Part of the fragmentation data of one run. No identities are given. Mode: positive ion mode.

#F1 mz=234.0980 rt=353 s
# Product m/z|relative abundance
71.058|88
91.053|31
92.053|40
95.085|31
130.981|42
132.038|34
134.168|37
136.043|51
136.114|1000
142.063|44
152.145|44
153.102|72
153.139|200
175.088|36
191.045|40
193.148|55
204.093|75
216.106|69
217.087|97
218.098|199
219.105|151
232.122|61

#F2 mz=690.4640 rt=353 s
# Product m/z|relative abundance
285.136|566
311.085|256
370.880|341
391.154|302
394.137|427
394.796|357
454.002|698
460.144|411
467.191|318
504.068|279
523.226|302
551.711|271
597.215|349
618.955|256
631.249|279
634.853|629
659.425|1000
661.496|310
672.377|302
673.282|637
678.498|628
681.739|938

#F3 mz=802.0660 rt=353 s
# Product m/z|relative abundance
196.136|11
257.172|15
263.165|9
281.702|12
324.174|8
463.049|12
499.141|10
521.203|12
546.207|8
561.074|8
586.883|13
604.156|10
638.231|9
653.097|13
663.143|17
684.186|8
688.723|18
723.494|9
741.936|11
757.263|9
763.138|10
802.070|1000

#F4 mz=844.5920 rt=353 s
# Product m/z|relative abundance
294.188|627
303.135|949
352.099|661
365.189|508
374.103|1000
412.072|576
421.115|440
443.245|475
485.707|627
566.346|593
569.124|492
608.128|763
637.692|508
679.992|644
684.940|458
704.952|440
717.394|458
718.700|864
736.571|559
763.415|983
776.173|813
800.583|932

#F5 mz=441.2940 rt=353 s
# Product m/z|relative abundance
83.085|94
96.084|104
100.109|94
100.115|255
114.092|1000
128.072|132
149.020|106
166.132|130
182.160|92
196.168|123
197.186|155
207.069|132
210.150|174
210.163|102
228.158|145
240.201|107
263.093|87
296.245|94
296.262|185
305.237|86
397.304|104
401.208|132

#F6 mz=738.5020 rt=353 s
# Product m/z|relative abundance
118.046|45
140.071|23
266.060|14
368.152|15
376.168|16
399.145|14
403.106|27
536.315|18
570.090|27
614.087|19
622.675|15
653.925|15
657.302|18
669.385|17
718.005|23
719.526|16
720.492|23
721.211|20
730.050|28
730.858|24
735.354|15
738.513|1000

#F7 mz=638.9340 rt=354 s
# Product m/z|relative abundance
147.071|417
149.027|306
164.118|1000
181.130|296
254.064|445
266.213|389
268.723|509
308.166|435
312.198|333
348.193|463
351.091|463
365.101|546
419.280|352
449.147|306
457.679|361
503.180|306
513.085|343
528.172|389
617.243|371
622.316|343
630.453|352
632.442|371

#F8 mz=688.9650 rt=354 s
# Product m/z|relative abundance
566.943|1000

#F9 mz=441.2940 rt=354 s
# Product m/z|relative abundance
89.064|142
100.115|227
114.092|1000
114.104|178
149.019|147
149.026|174
196.170|181
207.068|258
210.152|172
220.189|117
228.156|150
239.186|126
239.220|93
261.186|102
266.210|140
296.241|201
296.254|244
322.254|109
341.255|112
360.053|107
380.304|109
397.313|162

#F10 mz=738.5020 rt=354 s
# Product m/z|relative abundance
224.091|14
284.235|10
295.246|20
400.112|11
400.137|10
461.762|14
571.380|11
584.933|17
592.348|12
625.247|25
627.027|12
628.730|11
632.319|11
633.391|11
666.346|19
674.636|11
682.518|18
689.710|11
695.231|11
708.432|10
727.958|19
738.510|1000

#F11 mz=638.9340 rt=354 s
# Product m/z|relative abundance
111.087|576
177.115|591
209.118|500
242.195|530
245.203|424
251.094|682
308.171|470
315.018|712
341.254|636
436.142|424
474.317|424
475.209|727
503.766|742
514.312|439
539.852|454
551.221|621
554.769|576
566.908|424
567.847|439
569.594|757
593.136|1000
616.974|591

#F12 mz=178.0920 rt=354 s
# Product m/z|relative abundance
55.934|36
65.042|39
77.040|203
78.048|50
79.052|185
79.056|92
79.065|51
91.055|143
94.062|35
96.964|221
103.055|391
105.071|1000
106.075|136
121.028|82
133.068|143
134.069|73
135.079|38
135.108|66
150.051|32
152.067|63
164.039|36
176.064|64

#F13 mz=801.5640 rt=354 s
# Product m/z|relative abundance
287.092|19
422.202|19
426.261|14
434.167|19
460.193|16
471.297|17
485.104|38
529.106|14
567.222|15
603.913|19
614.619|13
637.971|15
674.044|15
674.275|27
675.350|16
696.159|17
727.197|20
755.338|16
761.070|24
762.157|36
762.856|19
801.567|1000

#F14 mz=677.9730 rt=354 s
# Product m/z|relative abundance
228.167|34
281.108|33
362.130|43
412.286|54
435.828|35
455.221|42
464.838|32
492.372|65
500.888|57
511.317|35
549.421|67
577.900|39
578.398|39
605.443|89
605.935|172
606.448|35
620.810|37
668.979|160
669.392|48
669.490|176
669.991|76
677.982|1000

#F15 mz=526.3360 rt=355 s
# Product m/z|relative abundance
98.068|414
114.089|558
149.025|378
174.031|342
196.141|459
215.209|1000
280.175|523
289.006|333
331.083|586
341.242|405
345.010|495
347.269|550
352.142|324
361.193|450
394.293|901
398.324|396
436.293|405
445.172|432
471.307|369
486.093|315
493.390|324
510.125|320

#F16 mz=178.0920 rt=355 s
# Product m/z|relative abundance
55.939|52
77.037|157
79.055|329
80.062|62
91.056|54
94.031|63
94.073|50
103.052|127
103.059|103
104.064|131
105.066|413
105.073|1000
106.065|80
107.083|79
107.088|44
108.077|43
111.019|62
123.112|41
131.087|41
133.067|226
134.057|43
152.067|49

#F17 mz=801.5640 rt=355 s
# Product m/z|relative abundance
313.117|12
400.110|13
437.215|12
439.716|53
448.278|12
512.200|14
515.080|21
548.343|13
559.114|12
585.166|14
604.647|17
627.276|17
670.024|15
699.356|18
702.422|12
731.435|14
744.372|26
775.190|23
776.432|15
781.994|20
786.411|15
801.567|1000

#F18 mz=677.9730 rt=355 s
# Product m/z|relative abundance
228.164|307
247.095|202
266.225|480
408.285|266
424.767|411
453.802|391
521.374|206
549.400|282
555.963|448
557.910|303
564.687|238
577.415|210
605.952|1000
606.451|508
606.919|246
614.929|206
619.101|351
657.477|307
668.971|396
668.996|305
669.477|333
669.987|571

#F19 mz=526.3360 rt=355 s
# Product m/z|relative abundance
96.084|121
149.024|85
153.097|106
203.066|108
218.166|85
257.191|76
263.171|95
320.131|95
329.302|98
331.082|1000
342.181|87
349.268|196
349.287|182
354.239|113
361.963|87
399.776|111
403.264|111
437.205|78
440.006|89
478.006|82
478.201|93
508.355|82

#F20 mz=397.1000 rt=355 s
# Product m/z|relative abundance
101.066|38
112.121|61
114.095|74
121.025|31
129.048|53
129.057|139
138.128|34
147.126|41
149.025|825
175.100|39
207.066|1000
223.140|28
277.068|234
278.086|82
284.231|49
295.850|41
298.203|31
309.074|28
352.158|43
357.209|51
367.247|32
374.185|28

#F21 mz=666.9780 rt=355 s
# Product m/z|relative abundance
114.088|353
369.320|377
397.305|386
416.334|1000
431.246|276
454.339|430
502.312|276
503.570|318
512.091|324
518.893|365
537.922|283
538.409|347
567.411|288
594.462|324
603.431|353
627.771|341
647.913|441
648.083|553
657.991|747
658.478|995
658.509|553
658.990|583

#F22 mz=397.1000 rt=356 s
# Product m/z|relative abundance
114.053|66
114.090|58
118.068|34
121.069|31
129.052|114
149.025|1000
149.136|59
182.160|53
184.170|31
207.067|877
209.162|34
217.050|36
227.121|115
250.228|34
277.072|207
278.080|45
283.252|57
314.219|45
316.208|42
338.173|33
357.197|58
380.223|33

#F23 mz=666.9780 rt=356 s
# Product m/z|relative abundance
227.178|352
228.166|457
274.725|329
410.326|360
425.336|299
453.333|281
455.225|579
481.874|463
498.172|372
506.674|256
548.436|677
554.823|311
568.434|329
577.440|348
594.473|506
594.963|469
603.978|274
609.872|256
657.988|323
658.338|281
658.486|1000
659.002|457

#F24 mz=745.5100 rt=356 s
# Product m/z|relative abundance
153.098|356
207.072|491
282.158|346
381.074|442
404.120|423
442.420|241
451.194|241
547.278|616
568.428|385
602.648|308
615.099|298
621.230|423
640.452|317
667.487|279
667.506|337
669.001|404
686.004|317
686.257|279
703.478|337
736.921|433
737.290|250
740.256|1000

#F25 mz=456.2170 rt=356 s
# Product m/z|relative abundance
112.113|403
113.116|389
114.095|322
136.082|228
149.025|1000
189.069|564
207.063|282
253.045|369
257.110|302
261.123|570
265.107|235
265.116|329
281.164|463
313.169|336
320.711|523
325.163|228
340.157|410
359.309|604
362.262|356
377.137|369
420.300|497
423.768|275

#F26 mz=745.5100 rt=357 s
# Product m/z|relative abundance
133.088|8
256.202|6
268.234|6
273.130|7
393.200|9
434.185|5
467.165|6
547.267|11
569.380|13
578.154|7
579.920|10
586.311|6
597.945|5
611.663|6
612.208|8
626.427|14
637.090|7
674.376|7
698.449|6
700.207|6
731.479|7
745.520|1000

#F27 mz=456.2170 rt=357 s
# Product m/z|relative abundance
82.075|443
112.110|679
114.093|1000
114.100|406
133.087|368
149.029|675
171.084|623
204.992|509
207.060|518
219.104|368
220.190|547
238.175|434
265.118|651
285.139|396
336.655|415
351.068|443
374.144|396
377.273|358
398.080|434
410.274|556
421.184|368
444.805|396

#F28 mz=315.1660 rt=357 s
# Product m/z|relative abundance
123.079|209
123.115|134
151.073|186
151.080|247
159.081|1000
171.082|296
173.095|948
177.096|193
179.073|317
185.096|649
187.113|169
199.111|370
205.086|198
213.124|183
217.087|553
218.089|122
219.105|547
231.100|920
231.112|667
232.103|133
245.119|189
269.193|246

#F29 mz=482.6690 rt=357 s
# Product m/z|relative abundance
112.116|131
114.091|1000
114.099|208
163.083|181
196.170|136
228.164|291
268.216|240
268.236|226
276.722|207
279.129|131
292.223|141
322.258|233
324.759|199
325.252|218
326.283|186
333.272|141
340.258|183
363.068|149
364.074|130
370.285|141
379.292|155
446.359|288

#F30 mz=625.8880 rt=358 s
# Product m/z|relative abundance
89.061|369
112.119|270
124.079|333
124.087|648
133.086|1000
177.113|572
207.073|516
221.132|283
243.129|252
282.301|346
297.260|415
340.276|296
365.124|277
431.271|321
499.016|283
562.399|384
568.905|258
573.472|239
581.147|327
599.059|258
608.285|333
612.825|396

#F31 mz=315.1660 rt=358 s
# Product m/z|relative abundance
123.081|166
123.119|114
151.076|199
151.084|97
159.076|160
159.085|400
171.080|161
173.099|1000
177.093|202
179.071|202
185.093|322
185.103|318
187.114|209
199.115|330
205.083|79
213.123|90
217.086|368
219.105|323
231.104|757
232.105|95
245.122|110
269.189|138

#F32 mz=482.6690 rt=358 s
# Product m/z|relative abundance
114.091|1000
114.099|476
155.132|177
166.124|148
210.149|257
213.198|165
220.187|344
228.159|234
228.173|205
235.101|150
236.734|224
268.225|142
276.735|151
324.756|217
327.302|224
333.789|167
339.258|160
341.246|175
363.065|153
363.080|195
387.810|292
453.260|137

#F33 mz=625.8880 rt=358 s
# Product m/z|relative abundance
80.059|520
124.083|324
133.087|1000
133.093|445
173.070|353
185.133|422
199.123|363
207.064|745
212.045|373
256.158|735
265.110|530
341.256|324
483.365|343
492.772|510
528.250|402
530.067|343
560.904|363
576.427|461
585.046|432
609.457|333
617.416|647
623.755|490

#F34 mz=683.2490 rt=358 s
# Product m/z|relative abundance
121.061|203
121.067|212
286.074|386
340.128|303
353.105|307
355.123|216
406.127|183
438.174|245
504.202|605
504.222|296
505.197|187
505.884|328
518.175|894
518.195|1000
519.167|365
526.992|336
534.113|216
546.180|312
564.420|278
567.403|270
577.426|237
665.247|565

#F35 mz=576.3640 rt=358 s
# Product m/z|relative abundance
112.116|547
133.088|453
190.124|477
207.065|430
229.048|430
265.113|930
316.860|698
341.237|488
352.196|616
354.256|709
395.243|453
425.092|1000
429.286|419
487.236|570
494.903|512
501.842|535
506.260|523
512.345|849
525.268|419
550.525|477
567.388|477
568.884|744

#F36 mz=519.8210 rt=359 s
# Product m/z|relative abundance
140.073|676
207.070|1000
229.166|305
233.996|265
277.993|395
278.001|232
292.237|537
295.148|431
306.154|305
324.072|291
402.727|345
403.140|238
405.124|238
446.345|282
455.821|543
457.840|649
464.821|225
479.105|331
494.391|868
498.302|278
510.202|311
511.401|272

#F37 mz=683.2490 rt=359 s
# Product m/z|relative abundance
121.063|376
135.086|394
228.176|772
265.189|569
330.124|385
353.102|817
436.166|404
501.147|695
504.204|562
505.215|367
505.719|523
510.177|495
518.181|1000
519.187|519
532.196|605
545.186|404
552.356|449
592.100|505
604.952|367
605.947|523
612.455|477
629.449|385

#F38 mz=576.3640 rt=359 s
# Product m/z|relative abundance
123.087|426
157.044|407
199.052|407
203.055|416
207.068|1000
208.067|484
226.207|416
229.045|571
229.061|416
243.181|426
252.201|678
337.157|387
403.097|465
450.069|862
463.733|484
492.206|387
495.120|387
506.293|387
513.363|494
526.404|475
529.273|503
567.282|368

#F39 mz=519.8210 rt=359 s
# Product m/z|relative abundance
121.068|595
129.082|640
140.082|422
151.084|475
184.168|331
207.065|874
209.171|610
210.151|369
265.111|460
275.867|798
277.989|512
303.246|384
316.226|429
323.987|339
455.375|580
462.846|475
463.295|369
479.362|399
486.271|1000
486.779|565
510.759|362
518.032|331

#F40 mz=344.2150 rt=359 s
# Product m/z|relative abundance
79.057|21
81.076|15
83.083|29
83.091|20
100.109|63
100.114|52
107.090|35
124.112|152
124.117|130
125.095|23
125.103|40
125.125|15
135.079|17
152.108|1000
153.110|33
171.099|44
224.205|34
252.212|18
263.206|19
270.216|15
298.136|15
326.104|16

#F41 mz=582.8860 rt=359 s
# Product m/z|relative abundance
157.148|303
207.070|771
212.180|413
227.093|303
241.169|1000
315.138|321
327.170|303
360.226|358
385.134|312
390.318|651
404.713|661
453.796|321
460.338|486
513.116|569
525.261|303
530.780|376
537.243|395
540.410|312
540.706|459
546.706|312
561.221|339
574.915|376

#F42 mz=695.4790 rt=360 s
# Product m/z|relative abundance
149.062|25
211.163|55
318.737|25
331.089|32
350.156|25
391.095|25
425.084|21
445.031|23
470.223|29
548.373|23
548.824|21
568.663|29
568.719|22
616.301|32
633.188|25
656.277|30
678.370|22
686.984|21
687.908|30
688.621|32
691.221|25
695.486|1000

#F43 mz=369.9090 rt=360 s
# Product m/z|relative abundance
100.112|203
114.092|1000
142.124|114
148.125|147
159.057|100
161.140|158
181.040|153
184.176|164
196.177|212
199.082|103
203.146|108
212.175|136
213.207|108
216.186|130
218.136|167
226.172|100
236.090|108
242.884|117
257.229|128
309.251|119
330.183|128
330.201|144

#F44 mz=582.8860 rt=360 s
# Product m/z|relative abundance
100.114|562
149.025|834
159.066|427
187.134|371
197.053|438
207.064|731
227.089|461
240.106|393
258.227|551
265.118|551
293.227|438
312.268|371
419.077|449
431.274|382
436.329|888
445.850|371
470.333|1000
476.849|461
489.295|596
532.270|382
555.384|371
575.422|393

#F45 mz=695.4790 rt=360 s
# Product m/z|relative abundance
207.071|820
213.115|445
313.128|458
335.145|639
376.075|458
417.755|556
458.851|653
497.137|542
512.300|458
526.184|542
533.273|431
548.493|1000
558.387|431
562.662|820
586.744|500
613.370|639
621.301|639
624.975|792
647.998|639
651.362|653
664.749|542
674.017|764

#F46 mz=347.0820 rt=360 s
# Product m/z|relative abundance
85.038|63
94.073|99
99.047|66
101.063|306
147.050|83
149.020|129
166.027|77
180.070|66
213.086|72
229.048|131
237.090|66
247.059|1000
248.061|168
248.070|163
262.229|90
266.115|72
266.179|68
274.018|72
289.150|79
319.702|77
329.137|66
330.125|96

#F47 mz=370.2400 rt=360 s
# Product m/z|relative abundance
55.053|121
91.060|170
99.077|112
111.047|191
114.096|1000
148.127|182
164.154|148
196.167|388
201.200|230
210.171|170
211.085|158
213.196|227
214.056|115
224.075|115
225.040|164
226.072|151
228.154|142
265.159|294
289.201|170
297.087|179
322.254|127
326.270|182

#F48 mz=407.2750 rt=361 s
# Product m/z|relative abundance
100.114|707
114.092|527
114.099|388
115.100|308
149.095|384
207.064|538
209.169|600
224.100|361
224.114|338
228.176|361
229.072|1000
266.218|469
268.216|361
277.229|484
317.209|308
333.776|607
340.269|423
356.006|300
368.124|400
389.234|493
390.238|423
392.262|377

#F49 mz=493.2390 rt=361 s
# Product m/z|relative abundance
95.029|70
116.051|76
149.030|136
160.054|73
163.083|108
171.070|94
193.050|69
204.981|315
207.067|265
227.184|101
229.063|210
229.077|146
265.107|1000
269.100|390
346.275|86
353.003|262
365.400|156
377.092|86
411.043|64
435.135|139
465.267|69
493.239|167

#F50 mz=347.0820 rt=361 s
# Product m/z|relative abundance
101.061|421
103.060|110
109.108|92
111.020|77
121.025|77
122.025|106
131.088|115
141.074|171
189.030|75
207.080|65
221.965|110
227.073|142
229.042|88
239.078|90
245.206|189
247.053|1000
247.066|692
248.062|212
266.151|125
282.103|68
287.113|99
312.243|90

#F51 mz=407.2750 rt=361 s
# Product m/z|relative abundance
83.085|144
109.067|148
114.094|367
114.101|129
115.093|165
122.088|261
166.132|206
196.168|577
213.202|155
229.057|283
229.076|1000
255.190|209
268.212|196
279.212|171
327.199|292
331.191|227
333.272|333
340.269|134
341.251|130
349.197|223
389.238|141
407.277|168

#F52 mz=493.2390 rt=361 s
# Product m/z|relative abundance
106.073|84
121.069|87
149.024|480
171.063|66
189.063|74
204.983|108
207.064|68
216.145|96
229.070|210
230.052|65
265.100|363
265.111|1000
265.135|68
266.115|79
269.099|314
269.114|209
270.107|157
275.122|79
288.089|74
353.002|122
475.247|87
493.242|177

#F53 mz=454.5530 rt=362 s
# Product m/z|relative abundance
81.073|486
105.081|479
114.090|1000
115.096|250
135.084|336
198.116|336
206.985|421
215.088|243
229.155|236
231.001|336
238.145|250
252.084|314
254.218|393
270.082|264
326.291|930
392.314|336
393.318|243
399.017|236
416.711|250
436.213|407
436.239|321
437.203|417

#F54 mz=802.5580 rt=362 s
# Product m/z|relative abundance
114.098|9
149.026|7
395.075|7
432.254|7
435.098|7
534.019|6
557.034|9
597.141|6
605.866|8
647.859|9
666.520|7
672.127|11
687.408|10
733.790|8
738.854|6
760.419|8
772.421|6
784.325|10
794.329|6
794.837|7
796.867|7
802.564|1000

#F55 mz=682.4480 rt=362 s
# Product m/z|relative abundance
112.117|164
207.069|279
267.124|202
433.022|301
489.757|164
516.174|251
528.979|164
529.001|186
547.188|317
548.830|164
551.404|251
573.977|197
583.214|262
609.344|197
625.457|1000
635.205|186
646.606|197
647.361|175
652.300|246
656.167|257
664.197|208
665.329|251

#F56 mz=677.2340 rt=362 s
# Product m/z|relative abundance
411.030|120
413.123|110
482.365|172
499.319|110
531.169|194
538.261|110
570.910|113
577.319|224
577.422|250
577.910|224
580.997|113
585.197|188
605.947|282
612.417|117
613.227|227
614.458|149
617.215|120
632.384|113
660.365|139
668.987|317
669.470|214
677.231|1000

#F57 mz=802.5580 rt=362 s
# Product m/z|relative abundance
248.102|5
320.269|11
384.160|9
431.203|10
519.277|6
549.287|5
616.902|6
671.204|6
713.308|10
741.167|10
774.053|7
785.438|5
786.293|7
786.323|11
787.968|7
802.563|1000

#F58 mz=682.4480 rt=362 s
# Product m/z|relative abundance
128.067|378
199.022|676
295.106|622
311.126|378
415.259|473
488.163|730
490.298|406
493.565|419
528.344|852
531.061|473
542.747|436
545.146|419
546.192|487
582.857|392
591.394|487
611.446|568
614.086|635
628.830|622
640.116|608
640.950|1000
660.510|392
676.844|446

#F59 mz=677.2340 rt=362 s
# Product m/z|relative abundance
89.062|228
100.119|319
114.090|349
220.179|274
224.218|266
340.164|456
428.305|266
492.255|274
553.352|266
568.730|403
568.898|251
605.365|327
605.438|311
605.830|494
613.447|577
614.963|235
632.795|296
661.243|251
668.959|600
669.475|319
669.984|631
677.224|1000

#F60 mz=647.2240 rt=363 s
# Product m/z|relative abundance
112.117|627
133.080|373
139.074|533
299.193|467
393.126|720
394.269|800
445.706|520
470.349|760
474.161|373
489.455|440
504.114|920
517.110|400
534.212|360
554.336|427
563.266|1000
575.931|440
576.346|360
576.841|507
626.777|760
629.213|640
633.241|373
642.804|427

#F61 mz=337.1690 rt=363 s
# Product m/z|relative abundance
86.098|75
96.031|138
103.061|167
113.080|133
165.090|78
171.022|87
181.083|107
195.072|82
205.052|90
207.080|87
209.109|80
221.136|75
233.024|92
241.049|75
261.201|111
279.203|92
279.213|184
280.100|102
292.204|75
293.175|1000
294.178|191
297.112|133

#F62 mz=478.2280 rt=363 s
# Product m/z|relative abundance
114.091|693
121.063|633
147.016|505
150.030|535
207.068|683
226.167|535
251.098|554
265.102|851
285.167|782
306.218|535
309.263|1000
324.204|564
328.039|693
341.260|871
341.786|871
351.150|515
396.198|554
422.835|505
435.193|833
435.210|787
450.160|802
450.178|614

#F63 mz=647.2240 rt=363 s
# Product m/z|relative abundance
168.143|591
219.077|648
302.089|489
351.151|739
363.023|455
393.158|409
405.148|477
405.214|636
417.659|659
432.692|466
472.861|977
481.162|386
486.052|523
505.243|477
512.019|443
514.190|614
553.177|432
573.958|887
588.225|477
600.451|511
604.301|489
625.501|1000

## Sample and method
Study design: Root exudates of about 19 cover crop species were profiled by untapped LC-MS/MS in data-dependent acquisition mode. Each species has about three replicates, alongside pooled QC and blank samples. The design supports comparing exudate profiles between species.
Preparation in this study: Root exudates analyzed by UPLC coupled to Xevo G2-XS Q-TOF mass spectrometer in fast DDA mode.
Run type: pooled QC
Dataset: CoverCrop RootExudates LCMS/MS DDA
